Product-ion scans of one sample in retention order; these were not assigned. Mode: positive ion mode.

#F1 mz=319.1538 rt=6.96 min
```text
135.0805;0.154,
147.0807;0.110,
157.1015;0.136,
159.0808;0.089,
169.1014;0.098,
171.1170;0.159,
181.1011;0.111,
185.0962;0.092,
185.1328;0.133,
195.1171;0.132,
197.0969;0.091,
199.1120;0.357,
209.1331;0.101,
213.1277;0.412,
223.1125;0.114,
227.1434;0.203,
231.1378;0.102,
239.1436;0.129,
241.1225;0.696,
255.1380;0.652,
257.1533;0.089,
259.0969;0.250,
259.1331;0.415,
273.1486;0.259,
283.1328;0.298,
301.1435;1.000,
301.1788;0.117,
319.1536;0.667
```

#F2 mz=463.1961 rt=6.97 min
```text
95.0493;0.715,
105.0703;0.652,
107.0857;0.919,
113.0599;0.615,
119.0858;0.871,
121.1013;0.621,
123.0806;0.632,
125.0600;0.602,
135.0806;0.838,
145.1019;0.697,
159.0806;0.726,
187.1121;0.586,
195.1171;0.742,
199.1118;0.580,
201.0915;0.693,
209.1334;0.836,
223.1122;0.617,
251.1426;0.623,
265.1223;0.613,
283.1326;0.636,
307.1319;0.668,
321.1486;0.582,
325.1434;0.663,
339.1592;0.865,
343.1539;0.701,
399.1810;0.588,
445.1820;1.000,
447.3468;0.823
```

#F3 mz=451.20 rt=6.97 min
```text
107.0858;0.654,
121.1015;0.544,
135.0805;0.551,
145.1014;0.591,
157.1015;0.572,
171.1169;0.586,
173.0962;0.582,
183.1171;0.534,
211.1122;0.621,
215.1068;0.542,
227.1083;0.605,
267.1376;0.646,
271.1318;0.550,
281.1169;0.769,
295.1323;1.000,
313.1432;0.643,
327.1227;0.675,
341.1370;0.599,
355.1541;0.769,
359.1493;0.534,
373.1686;0.643,
383.1477;0.593,
387.1820;0.575,
401.1601;0.639,
415.1750;0.566,
419.1784;0.754,
433.1863;0.940,
447.3474;0.782
```

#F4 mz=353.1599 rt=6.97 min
```text
119.0859;0.158,
145.1013;0.211,
159.0811;0.179,
159.1169;0.176,
173.0961;0.209,
187.1118;0.236,
201.0911;0.172,
201.1277;0.188,
204.1025;0.162,
215.1071;0.317,
219.1016;0.170,
229.1225;0.245,
233.1173;0.239,
243.1020;0.170,
243.1383;0.230,
247.1323;0.264,
257.1179;0.235,
261.1121;0.199,
275.1277;0.317,
289.1435;0.207,
293.1386;0.211,
303.1225;0.205,
307.1541;0.170,
317.1747;0.180,
321.1338;0.267,
335.1491;0.248,
335.1858;0.175,
353.1584;1.000
```

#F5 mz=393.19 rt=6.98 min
```text
157.1014;0.371,
171.1166;0.313,
185.0962;0.312,
199.1119;0.296,
227.1077;0.427,
241.1224;0.368,
243.1385;0.282,
255.1033;0.339,
255.1382;0.444,
269.1205;0.338,
269.1530;0.438,
273.1140;0.299,
283.1331;0.296,
283.1689;0.291,
287.1280;0.327,
287.1639;0.346,
297.1479;0.387,
301.1432;0.361,
315.1222;0.389,
315.1586;0.512,
329.1748;0.469,
333.1330;0.287,
343.1547;0.350,
347.1861;0.299,
357.1703;0.467,
361.1250;0.377,
375.1825;0.521,
393.1918;1.000
```

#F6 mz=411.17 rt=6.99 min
```text
107.0857;0.550,
109.0649;0.564,
119.0856;0.593,
157.1011;0.627,
199.1118;0.658,
203.1075;0.572,
213.0918;0.588,
213.1263;0.635,
227.1077;0.758,
231.1019;0.593,
241.0853;0.637,
255.1024;0.648,
255.1384;0.674,
259.1322;0.601,
273.1125;0.680,
287.1275;0.803,
287.1634;0.573,
297.1476;0.574,
301.1060;0.581,
301.1429;0.754,
315.1215;0.671,
315.1585;1.000,
333.1329;0.884,
333.1697;0.664,
343.1546;0.566,
361.1261;0.689,
361.1669;0.584,
393.1911;0.622
```

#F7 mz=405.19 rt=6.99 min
```text
107.0855;0.127,
119.0857;0.140,
173.0962;0.139,
225.1280;0.147,
239.1075;0.135,
239.1437;0.126,
253.1233;0.137,
255.1382;0.130,
267.1021;0.144,
267.1381;0.161,
281.1202;0.162,
281.1514;0.167,
299.1278;0.154,
309.1485;0.127,
313.1425;0.152,
327.1591;0.228,
341.1751;0.208,
345.1711;0.160,
355.1553;0.126,
359.1863;0.186,
361.1634;0.152,
369.1706;0.151,
373.1252;0.174,
373.1690;0.162,
373.2498;0.133,
387.1356;0.163,
387.1816;0.230,
405.1915;1.000
```

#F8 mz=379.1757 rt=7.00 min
```text
119.0855;0.202,
157.1012;0.244,
171.1170;0.260,
187.1122;0.200,
199.1120;0.226,
213.0926;0.219,
213.1272;0.275,
215.1073;0.214,
217.1227;0.212,
227.1072;0.220,
231.1020;0.195,
241.1220;0.298,
245.1180;0.222,
255.1380;0.389,
259.1320;0.264,
273.1485;0.310,
283.1324;0.321,
287.1277;0.268,
287.1635;0.201,
301.1432;0.452,
315.1585;0.393,
319.1549;0.297,
329.1387;0.293,
333.1696;0.327,
343.1543;0.329,
347.1499;0.292,
361.1654;0.462,
379.1748;1.000
```

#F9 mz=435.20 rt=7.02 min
```text
109.0648;0.658,
123.0806;0.658,
133.1017;0.633,
145.1014;0.563,
163.0757;0.627,
211.1124;0.598,
227.1064;0.606,
229.1223;0.617,
241.1228;0.715,
255.1379;0.566,
269.1172;0.638,
283.1325;0.663,
297.1109;0.582,
311.1278;0.745,
311.1644;0.726,
315.1598;0.613,
325.1434;0.646,
339.1599;0.916,
343.1540;0.651,
353.1749;0.686,
357.1392;0.619,
357.1697;0.728,
371.1856;0.860,
375.1447;0.566,
385.1663;0.662,
399.1798;0.769,
403.1301;0.945,
417.1958;1.000
```

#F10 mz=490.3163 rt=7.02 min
```text
93.0699;0.043,
110.0965;0.795,
416.3165;0.090,
472.3060;0.383,
490.3167;1.000
```

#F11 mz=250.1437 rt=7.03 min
```text
94.0651;0.021,
97.0649;0.153,
134.0965;0.078,
148.1120;0.015,
162.0913;0.079,
162.1278;0.061,
172.1119;0.038,
176.1060;0.021,
190.1227;0.336,
191.1308;0.039,
218.0824;0.029,
232.1331;0.023,
250.1438;1.000
```

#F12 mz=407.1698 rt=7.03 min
```text
119.0855;0.087,
157.1015;0.085,
171.1171;0.084,
195.1170;0.082,
199.1118;0.081,
225.1284;0.093,
227.1077;0.099,
241.1227;0.107,
255.1377;0.119,
269.1181;0.124,
283.1326;0.143,
287.1274;0.087,
301.1431;0.110,
311.1270;0.122,
311.1632;0.081,
315.1232;0.090,
325.1794;0.100,
329.1377;0.159,
329.1745;0.095,
343.1545;0.097,
347.1492;0.093,
357.1330;0.091,
361.1639;0.103,
371.1854;0.106,
375.1438;0.149,
389.1535;0.136,
389.2033;0.132,
407.1684;1.000
```

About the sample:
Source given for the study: environmental samples
Instrument: Q Exactive
Preparation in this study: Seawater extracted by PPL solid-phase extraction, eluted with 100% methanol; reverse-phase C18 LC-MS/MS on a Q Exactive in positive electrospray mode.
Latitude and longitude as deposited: 34.85 N, 121.47 W
Extract: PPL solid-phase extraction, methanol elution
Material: seawater dissolved organic matter
Method: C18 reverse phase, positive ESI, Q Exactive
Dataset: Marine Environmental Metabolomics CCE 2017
